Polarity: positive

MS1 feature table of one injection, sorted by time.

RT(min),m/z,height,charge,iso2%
6.79,507.328,7.1e3,-,-
6.79,128.018,6.5e3,-,-
6.79,677.339,6.2e3,1,-
6.80,255.942,6.1e3,-,-
6.80,394.267,6.1e3,1,-
6.80,413.269,5.0e3,-,-
6.80,536.370,2.3e4,-,-
6.80,110.008,1.3e4,-,-
6.80,472.395,1.2e4,-,-
6.80,533.386,9.4e3,1,-
6.80,502.374,8.4e3,1,-
6.81,463.300,6.6e3,-,-
6.81,644.374,6.1e3,1,-
6.81,239.966,5.4e3,-,-
6.81,360.361,1.4e4,1,-
6.82,419.275,6.6e3,1,-
6.82,625.384,6.5e3,-,-
6.82,669.410,4.6e3,1,-
6.82,261.127,4.6e3,-,-
6.83,381.384,2.3e4,1,-
6.83,375.248,6.3e3,1,-
6.83,722.513,4.5e3,-,-
6.84,428.750,9.7e3,-,-
6.84,280.297,7.0e3,1,-
6.84,450.355,3.5e4,1,-
6.84,490.261,1.7e4,-,-
6.85,245.635,2.8e4,2,-
6.85,452.530,2.5e4,1,-
6.85,447.217,1.4e4,1,-
6.85,574.384,9.1e3,-,-
6.85,246.135,7.4e3,-,-
6.85,391.278,4.6e3,2,-
6.85,470.234,4.5e3,-,-
6.85,516.358,5.6e3,-,-
6.85,324.289,4.9e3,1,-
6.86,313.273,7.2e3,1,-
6.86,523.232,5.2e3,-,-
6.86,400.270,5.0e3,-,-
6.87,494.359,1.2e4,-,-
6.87,496.370,8.2e3,-,-
6.87,520.273,1.8e4,1,-
6.87,477.227,1.4e4,-,-
6.87,261.137,1.1e4,-,-
6.87,371.766,6.7e3,-,-
6.88,260.641,3.5e4,-,-
6.88,482.546,8.2e3,-,-
6.88,480.308,8.1e3,1,-
6.88,476.369,7.7e3,-,-
6.88,705.583,5.6e3,-,-
6.88,507.265,5.0e3,-,-
6.89,450.288,5.6e3,-,-
6.89,780.550,5.4e3,-,-
6.89,343.292,6.6e3,-,-
6.89,217.104,6.1e3,-,-
6.90,608.321,1.3e4,1,9
6.90,562.325,6.5e3,1,-
6.90,524.602,2.0e4,-,-
6.90,490.328,1.3e4,1,-
6.90,184.072,1.2e4,-,-
6.90,240.099,5.2e3,-,-
6.91,312.362,1.5e4,-,-
6.91,323.640,6.1e3,-,-
6.91,494.324,5.1e3,-,-
6.91,290.671,4.8e3,2,-
6.92,215.092,5.7e3,-,-
6.92,605.548,4.6e3,-,-
6.93,472.360,5.7e3,-,-
6.94,371.264,1.5e4,-,-
6.94,225.911,1.1e4,1,-
6.94,185.114,6.1e3,-,-
6.94,234.037,5.7e3,-,-
6.94,406.262,5.0e3,-,-
6.95,158.027,2.7e4,1,-
6.95,115.963,9.0e3,1,-
6.95,184.985,7.9e3,-,-
6.95,140.998,1.5e4,-,-
6.96,399.770,1.1e4,-,-
6.96,125.082,7.9e3,-,-
6.96,412.778,6.6e3,-,-
6.96,229.139,5.0e3,-,-
6.96,69.994,4.6e3,-,-
6.96,343.287,7.7e3,-,-
6.96,413.272,6.3e3,-,-
6.97,480.404,1.9e4,1,-
6.97,478.327,1.6e4,1,-
6.97,309.203,1.2e4,-,-
6.97,471.246,7.5e3,-,-
6.97,217.104,7.2e3,-,-
6.97,487.214,6.3e3,-,-
6.97,627.534,4.9e3,-,-
6.97,431.253,8.8e3,1,-
6.97,688.519,4.8e3,-,-
6.98,450.285,5.2e3,-,-
6.98,669.417,4.9e3,-,-
6.98,229.142,4.6e3,-,-
6.99,508.339,8.7e3,-,-
6.99,387.202,8.1e3,-,-
6.99,367.318,5.4e3,-,-
6.99,628.381,1.1e4,1,-
6.99,441.191,7.4e3,-,-
6.99,644.493,6.8e3,1,-
7.00,285.241,2.2e4,1,-
7.00,780.548,1.9e4,1,-
7.00,572.369,1.7e4,-,-
7.00,399.215,1.7e4,-,-
7.00,448.289,1.4e4,-,-
7.00,804.551,1.4e4,-,-
7.00,832.577,1.1e4,1,-
7.00,867.536,9.5e3,-,-
7.00,411.765,9.2e3,2,-
7.00,403.232,6.3e3,-,-
7.00,828.544,6.1e3,-,-
7.00,893.555,5.9e3,-,-
7.00,754.532,5.5e3,-,-
7.00,329.155,4.8e3,-,-
7.00,768.571,4.6e3,-,-
7.00,868.551,4.5e3,-,-
7.00,752.530,4.5e3,-,-
7.00,269.643,2.8e4,2,-
7.00,518.253,1.8e4,-,-
7.00,806.561,1.6e4,-,-
7.00,529.255,8.8e3,2,-
7.00,583.266,7.5e3,1,-
7.00,588.258,7.5e3,-,-
7.00,811.598,7.1e3,1,-
7.00,302.613,6.1e3,-,-
7.00,620.193,5.3e3,-,-
7.00,495.238,4.5e3,-,-
7.01,338.343,1.4e4,-,-
7.02,538.246,3.2e4,1,40
7.02,483.949,2.3e4,-,-
7.02,566.274,2.2e4,1,-
7.02,550.386,2.2e4,1,-
7.02,370.365,1.2e4,1,-
7.02,500.242,1.2e4,-,-
7.02,520.775,1.1e4,-,-
7.02,760.928,1.0e4,1,-
7.02,600.468,7.7e3,1,-
7.02,512.284,7.6e3,1,-
7.02,271.980,6.6e3,-,-
7.02,377.235,5.4e3,-,-
7.02,504.533,3.1e4,-,-
7.02,464.531,2.5e4,-,-
7.02,493.808,9.6e3,1,-
7.02,494.316,8.9e3,-,-
7.02,940.532,5.6e3,1,-
7.02,487.910,5.2e3,-,-
7.02,958.539,5.0e3,1,-
7.03,985.608,1.8e4,1,25
7.03,273.163,1.6e4,-,-
7.03,421.270,1.2e4,1,-
7.03,252.649,6.8e3,2,-
7.03,459.218,6.5e3,-,-
7.03,443.253,5.3e3,-,-
7.03,290.138,1.0e4,-,-
7.03,781.952,8.3e3,2,-
7.04,514.333,2.8e4,2,-
7.04,541.292,1.0e4,2,-
7.04,500.799,7.4e3,-,-
7.04,762.590,6.4e3,-,-
7.04,177.957,6.2e3,-,-
7.04,468.441,1.7e4,1,-
7.04,531.309,1.7e4,2,-
7.04,442.387,1.0e4,-,-
7.04,556.443,6.9e3,-,-
7.04,491.799,5.2e3,1,-
7.05,184.073,2.2e4,-,-
7.05,273.670,1.3e4,-,-
7.05,533.306,8.3e3,1,-
7.05,794.992,7.4e3,2,-
7.05,526.178,3.7e4,-,-
7.05,527.484,1.2e4,-,-
7.05,554.329,9.9e3,2,-
7.05,283.661,8.0e3,-,-
7.05,283.179,7.8e3,-,-
7.05,527.596,5.0e3,-,-
7.05,388.206,4.5e3,2,-
7.06,535.859,1.7e4,1,-
7.06,530.377,1.5e4,-,-
7.06,294.185,1.5e4,2,-
7.06,808.027,1.1e4,1,-
7.06,839.522,6.3e3,2,-
7.06,797.036,5.0e3,1,-
7.06,290.665,3.6e4,-,-
7.06,546.778,3.0e4,-,-
7.06,282.673,2.7e4,-,-
7.06,805.024,1.9e4,2,-
7.06,552.331,1.8e4,2,-
7.06,535.355,1.6e4,-,-
7.06,625.312,1.5e4,-,-
7.06,626.301,1.0e4,1,-
7.06,512.415,9.5e3,1,-
7.06,311.163,8.9e3,2,-
7.06,303.193,8.7e3,2,-
7.06,553.326,7.5e3,2,-
7.06,375.216,5.5e3,3,-
7.06,585.830,5.3e3,-,-
7.07,646.278,1.9e4,1,-
7.07,323.641,1.5e4,2,-
7.07,592.346,1.1e4,1,25
